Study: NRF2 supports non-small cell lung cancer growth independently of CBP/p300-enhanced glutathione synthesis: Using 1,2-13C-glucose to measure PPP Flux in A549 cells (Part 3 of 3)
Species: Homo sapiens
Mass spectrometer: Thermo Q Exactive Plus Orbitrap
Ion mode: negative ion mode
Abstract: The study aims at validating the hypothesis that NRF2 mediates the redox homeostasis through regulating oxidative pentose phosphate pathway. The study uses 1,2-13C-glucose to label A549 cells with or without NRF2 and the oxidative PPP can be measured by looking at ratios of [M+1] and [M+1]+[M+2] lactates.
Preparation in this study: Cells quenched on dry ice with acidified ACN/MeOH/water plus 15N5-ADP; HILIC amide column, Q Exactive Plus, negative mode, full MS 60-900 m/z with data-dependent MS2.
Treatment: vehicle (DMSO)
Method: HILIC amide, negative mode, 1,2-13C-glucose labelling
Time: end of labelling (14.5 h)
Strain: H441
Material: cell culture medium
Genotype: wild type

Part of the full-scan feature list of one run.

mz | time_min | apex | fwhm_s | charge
333.562 | 3.95 | 1.4e5 | 7 | -
449.063 | 3.95 | 1.4e5 | 4 | -
421.094 | 3.95 | 8.4e4 | 7 | -
169.876 | 3.96 | 2.9e5 | 12 | -
209.040 | 3.96 | 2.4e5 | 6 | -
366.548 | 3.96 | 1.2e5 | 4 | -
141.010 | 3.97 | 1.5e5 | 3 | -
116.923 | 3.97 | 1.3e5 | 4 | -
60.014 | 3.97 | 1.1e5 | 9 | -
133.922 | 3.97 | 9.4e4 | 29 | -
368.871 | 3.97 | 8.9e4 | 11 | -
273.891 | 3.97 | 8.4e4 | 29 | -
147.029 | 3.98 | 1.3e5 | 3 | -
118.926 | 3.98 | 5.5e5 | 3 | -
60.001 | 3.98 | 1.7e5 | 2 | -
248.846 | 3.98 | 1.6e5 | 6 | -
121.039 | 3.98 | 8.7e4 | 2 | -
61.971 | 3.98 | 1.9e5 | 3 | -
141.010 | 3.99 | 1.4e5 | 4 | -
327.063 | 3.99 | 8.5e5 | 7 | 1
98.971 | 3.99 | 3.8e5 | 12 | -
116.923 | 3.99 | 1.4e5 | 4 | -
176.948 | 3.99 | 8.5e4 | 7 | -
156.997 | 4.00 | 6.0e5 | 25 | -
456.995 | 4.00 | 1.5e5 | 8 | -
234.921 | 4.00 | 9.1e4 | 9 | -
166.983 | 4.01 | 2.2e5 | 33 | -
141.070 | 4.01 | 1.6e5 | 2 | -
116.968 | 4.01 | 1.4e5 | 2 | -
297.153 | 4.01 | 7.7e4 | 5 | -
548.086 | 4.01 | 8.7e4 | 3 | -
314.930 | 4.02 | 4.0e5 | 31 | -
96.975 | 4.02 | 7.1e5 | 8 | -
173.957 | 4.02 | 6.4e5 | 43 | -
106.040 | 4.02 | 5.8e5 | 2 | -
365.054 | 4.02 | 2.6e5 | 3 | 3
115.919 | 4.03 | 2.5e5 | 53 | -
99.924 | 4.03 | 2.4e5 | 6 | -
116.887 | 4.03 | 1.3e5 | 2 | -
196.909 | 4.03 | 1.2e5 | 28 | -
161.913 | 4.03 | 1.1e5 | 2 | -
373.083 | 4.03 | 9.5e4 | 2 | -
463.012 | 4.03 | 1.7e5 | 9 | -
116.923 | 4.03 | 1.2e5 | 3 | -
109.039 | 4.03 | 1.2e5 | 3 | -
270.926 | 4.03 | 8.8e4 | 3 | -
350.860 | 4.04 | 2.4e5 | 29 | 1
217.106 | 4.04 | 7.7e4 | 6 | -
118.926 | 4.04 | 5.3e5 | 3 | -
116.933 | 4.05 | 3.8e5 | 11 | -
125.899 | 4.05 | 2.0e5 | 6 | -
116.968 | 4.05 | 1.5e5 | 3 | -
197.048 | 4.05 | 9.8e4 | 3 | -
178.983 | 4.05 | 9.7e4 | 12 | -
392.908 | 4.05 | 8.4e4 | 11 | -
174.954 | 4.05 | 4.7e5 | 23 | -
141.069 | 4.05 | 1.5e5 | 3 | -
249.100 | 4.05 | 1.5e5 | 6 | -
102.055 | 4.05 | 8.2e4 | 5 | -
155.008 | 4.05 | 8.1e4 | 2 | -
114.935 | 4.06 | 8.3e5 | 28 | -
116.923 | 4.06 | 1.2e5 | 7 | -
425.071 | 4.06 | 7.8e4 | 4 | -
146.045 | 4.06 | 4.9e5 | 4 | -
125.899 | 4.06 | 2.2e5 | 4 | -
141.010 | 4.06 | 1.4e5 | 4 | -
74.023 | 4.06 | 1.4e5 | 3 | -
216.992 | 4.06 | 8.8e4 | 20 | -
96.975 | 4.07 | 6.6e5 | 11 | -
342.567 | 4.07 | 5.2e5 | 8 | 2
96.968 | 4.07 | 1.4e5 | 10 | -
121.040 | 4.07 | 1.3e5 | 10 | -
417.575 | 4.07 | 1.0e5 | 7 | -
478.986 | 4.07 | 9.2e4 | 9 | -
123.901 | 4.08 | 5.9e5 | 18 | -
371.570 | 4.08 | 1.0e5 | 5 | -
151.062 | 4.08 | 3.7e5 | 8 | -
197.993 | 4.08 | 1.5e5 | 25 | -
140.962 | 4.08 | 1.4e5 | 8 | -
277.713 | 4.08 | 9.0e4 | 9 | -
209.542 | 4.08 | 7.7e4 | 5 | -
118.050 | 4.09 | 2.1e5 | 6 | -
248.846 | 4.09 | 1.5e5 | 8 | -
314.980 | 4.09 | 3.3e5 | 4 | -
169.876 | 4.09 | 2.5e5 | 6 | -
198.990 | 4.09 | 1.2e5 | 24 | -
162.939 | 4.09 | 4.7e5 | 3 | -
142.974 | 4.10 | 4.4e5 | 3 | -
72.992 | 4.10 | 2.5e5 | 37 | -
141.070 | 4.10 | 1.0e5 | 3 | -
143.990 | 4.10 | 1.9e5 | 13 | -
217.011 | 4.10 | 1.9e5 | 5 | -
370.402 | 4.10 | 1.5e5 | 1 | -
494.960 | 4.10 | 8.4e4 | 3 | -
238.994 | 4.11 | 1.6e5 | 4 | -
375.026 | 4.11 | 1.0e5 | 4 | 2
146.064 | 4.11 | 8.6e4 | 4 | -
412.957 | 4.11 | 8.6e4 | 3 | -
139.974 | 4.11 | 8.0e4 | 3 | -
423.589 | 4.12 | 1.8e5 | 5 | 2
